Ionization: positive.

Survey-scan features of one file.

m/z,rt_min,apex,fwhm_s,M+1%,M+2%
708.369,7.15,2.6e1,5,-,-
159.113,7.15,3.8e1,6,-,-
387.140,7.15,3.3e1,6,-,-
135.114,7.15,2.1e1,5,-,-
295.220,7.16,1.2e1,5,-,-
267.067,7.17,3.9e1,4,-,-
107.081,7.17,1.3e1,4,-,-
297.218,7.18,1.5e1,3,-,-
732.337,7.18,1.4e1,4,-,-
497.132,7.20,4.4e1,7,-,-
141.957,7.20,3.7e1,5,-,-
365.135,7.21,5.7e1,8,-,-
159.956,7.21,1.3e1,5,-,-
133.101,7.22,2.8e1,7,-,-
128.950,7.26,6.5e1,9,-,-
111.981,7.27,3.2e1,7,-,-
139.988,7.28,1.7e1,4,-,-
114.969,7.28,1.4e1,10,-,-
115.963,7.29,2.0e1,13,-,-
141.955,7.30,4.2e1,8,-,-
159.960,7.31,1.8e1,4,-,-
141.958,7.31,5.0e1,4,-,-
156.964,7.31,1.9e1,5,-,-
169.975,7.36,2.0e1,6,-,-
159.968,7.36,2.0e1,3,-,-
145.928,7.39,1.7e1,13,-,-
214.179,7.39,1.5e1,4,-,-
139.985,7.41,2.2e1,7,-,-
171.988,7.42,1.6e1,7,-,-
157.996,7.43,2.1e1,5,-,-
241.886,7.43,1.7e1,3,-,-
141.958,7.44,4.7e1,5,-,-
112.015,7.44,4.1e1,4,-,-
149.949,7.44,1.6e1,2,-,-
112.518,7.45,1.1e1,5,-,-
251.117,7.49,1.8e1,5,-,-
128.950,7.50,7.1e1,18,-,-
110.016,7.50,2.5e1,17,-,-
283.054,7.50,1.9e1,3,-,-
141.959,7.51,4.6e1,10,-,-
114.968,7.51,1.4e1,8,-,-
165.127,7.52,4.6e1,4,-,-
112.956,7.52,1.8e1,5,-,-
159.962,7.53,1.5e1,9,-,-
111.514,7.53,1.2e1,3,-,-
165.121,7.54,3.2e1,6,-,-
167.142,7.54,2.8e1,6,-,-
267.064,7.55,5.1e1,6,-,-
348.268,7.55,5.0e1,7,-,-
389.156,7.55,4.4e1,9,-,-
1097.533,7.55,3.0e1,5,-,-
308.085,7.55,2.2e1,6,-,-
851.525,7.55,1.7e1,5,-,-
268.071,7.55,1.3e1,5,-,-
159.115,7.56,5.4e1,10,-,-
596.282,7.56,2.3e1,6,-,-
696.383,7.56,2.1e1,4,-,-
171.095,7.56,1.9e1,7,-,-
363.294,7.56,1.6e1,4,-,-
151.112,7.56,1.6e1,4,-,-
719.391,7.57,6.3e1,6,-,-
177.123,7.57,5.6e1,9,15,-
613.288,7.57,3.6e1,5,-,-
135.116,7.57,3.1e1,5,-,-
253.073,7.57,2.1e1,7,-,-
123.116,7.57,1.1e1,11,-,-
362.279,7.58,5.7e1,8,-,-
685.441,7.58,3.0e1,4,-,-
736.351,7.58,2.4e1,6,-,-
384.163,7.58,2.3e1,5,-,-
165.129,7.59,3.4e1,5,-,-
325.092,7.59,1.1e1,4,-,-
323.085,7.60,2.0e1,6,-,-
182.982,7.60,1.0e1,5,-,-
507.354,7.62,3.0e1,5,-,-
712.407,7.62,2.8e1,3,-,-
171.991,7.63,1.5e1,4,-,-
386.164,7.64,2.3e1,5,-,-
489.345,7.64,1.8e1,4,-,-
426.162,7.64,2.3e1,4,-,-
154.985,7.64,1.5e1,5,-,-
133.098,7.65,4.4e1,11,-,-
119.082,7.65,2.9e1,5,-,-
602.316,7.65,2.6e1,4,-,-
485.233,7.66,4.7e1,5,-,-
718.400,7.66,4.7e1,4,-,-
603.304,7.66,3.6e1,3,-,-
268.075,7.67,3.3e1,3,-,-
280.089,7.67,2.2e1,4,-,-
388.154,7.67,1.6e1,5,-,-
121.096,7.67,1.5e1,6,-,-
123.080,7.67,1.2e1,8,-,-
699.428,7.67,1.1e1,3,-,-
107.084,7.68,1.4e1,6,-,-
133.101,7.69,3.3e1,4,-,-
480.218,7.69,2.7e1,3,-,-
139.986,7.69,2.0e1,5,-,-
105.065,7.69,1.8e1,6,-,-
271.079,7.69,6.8e1,7,-,-
484.233,7.69,2.0e1,3,-,-
109.098,7.69,1.3e1,4,-,-
237.144,7.71,4.8e1,7,-,-
141.957,7.71,3.5e1,5,-,-
135.114,7.73,2.3e1,3,-,-
227.125,7.75,3.2e1,4,-,-
162.132,7.75,2.7e1,7,-,-
119.086,7.75,2.3e1,5,-,-
137.127,7.76,2.4e1,5,-,-
157.997,7.76,2.1e1,4,-,-
111.975,7.80,2.6e1,3,-,-
141.957,7.82,5.8e1,6,-,-
110.013,7.82,1.9e1,3,-,-
145.929,7.85,2.2e1,9,-,-
156.963,7.85,1.8e1,7,-,-
130.964,7.86,6.9e1,53,-,-
143.957,7.86,1.8e1,8,-,-
112.955,7.86,2.2e1,4,-,-
114.973,7.86,1.5e1,5,-,-
159.964,7.87,1.7e1,8,-,-
679.244,7.87,1.5e1,4,-,-
303.875,7.87,1.3e1,4,-,-
113.014,7.88,1.1e1,8,-,-
157.075,7.88,1.1e1,4,-,-
607.306,7.89,3.4e1,9,-,-
566.297,7.89,1.5e1,5,-,-
283.233,7.89,1.5e1,5,-,-
171.984,7.89,1.2e1,3,-,-
140.990,7.89,1.1e1,5,-,-
567.306,7.91,6.5e1,12,-,-
638.231,7.91,4.9e1,12,-,-
139.983,7.91,2.4e1,8,-,-
258.889,7.91,2.0e1,5,-,-
505.261,7.91,1.6e1,7,-,-
602.340,7.91,1.5e1,6,-,-
117.934,7.91,1.2e1,14,-,-
257.219,7.92,1.7e1,7,-,-
130.003,7.94,1.2e1,4,-,-
186.953,7.97,5.5e1,7,-,-
115.962,7.97,2.5e1,34,-,-
159.963,7.98,1.6e1,3,-,-
112.954,7.99,2.3e1,4,-,-
143.955,7.99,1.7e1,8,-,-
182.975,7.99,1.4e1,5,-,-
111.517,8.02,1.5e1,20,-,-
159.961,8.02,1.5e1,4,-,-
126.957,8.02,1.2e1,3,-,-
171.988,8.03,2.3e1,11,-,-
602.329,8.03,1.4e1,2,-,-
241.880,8.05,2.1e1,10,-,-
114.973,8.05,1.5e1,4,-,-
158.003,8.05,1.3e1,4,-,-
639.230,8.07,2.3e1,4,-,-
568.311,8.07,1.7e1,5,-,-
636.221,8.08,1.1e1,4,-,-
112.014,8.10,5.2e1,44,-,-
156.970,8.12,2.3e1,3,-,-
111.521,8.12,1.4e1,4,-,-
100.506,8.13,2.8e1,29,-,-
241.881,8.18,2.4e1,6,-,-
143.957,8.18,2.3e1,7,-,-
114.969,8.20,1.3e1,4,-,-
182.977,8.21,2.0e1,5,-,-
158.001,8.22,2.6e1,4,-,-
111.514,8.23,1.5e1,4,-,-
250.178,8.24,2.6e1,5,-,-
156.959,8.25,1.6e1,3,-,-
124.957,8.26,1.0e1,5,-,-
184.978,8.28,2.4e1,4,-,-
186.953,8.29,6.9e1,12,-,-
228.193,8.30,5.2e1,10,12,-
140.992,8.30,1.2e1,4,-,-
114.972,8.32,1.5e1,4,-,-
157.998,8.32,1.2e1,5,-,-
139.980,8.33,2.3e1,7,-,-
241.886,8.33,1.7e1,2,-,-
113.013,8.34,1.2e1,4,-,-
111.984,8.35,3.1e1,6,-,-
171.989,8.35,2.0e1,9,-,-
156.966,8.35,1.4e1,4,-,-
228.191,8.36,4.4e1,6,-,-
111.981,8.38,3.2e1,34,-,-
139.988,8.41,2.4e1,8,-,-
258.894,8.41,1.5e1,4,-,-
236.939,8.41,1.3e1,6,-,-
157.079,8.41,1.2e1,7,-,-
114.966,8.41,1.8e1,8,-,-
112.956,8.45,2.3e1,9,-,-
157.084,8.45,1.0e1,5,-,-
115.963,8.46,3.1e1,15,-,-
141.957,8.46,5.2e1,36,-,-
145.951,8.46,1.4e1,5,-,-
128.951,8.47,6.7e1,6,-,-
143.956,8.47,2.0e1,9,-,-
110.016,8.50,3.7e1,24,-,-
111.521,8.50,1.1e1,6,-,-
186.955,8.51,6.5e1,20,-,-
241.882,8.52,2.3e1,6,-,-
169.979,8.54,2.0e1,12,-,-
241.877,8.56,2.3e1,7,-,-
154.993,8.57,1.8e1,5,-,-
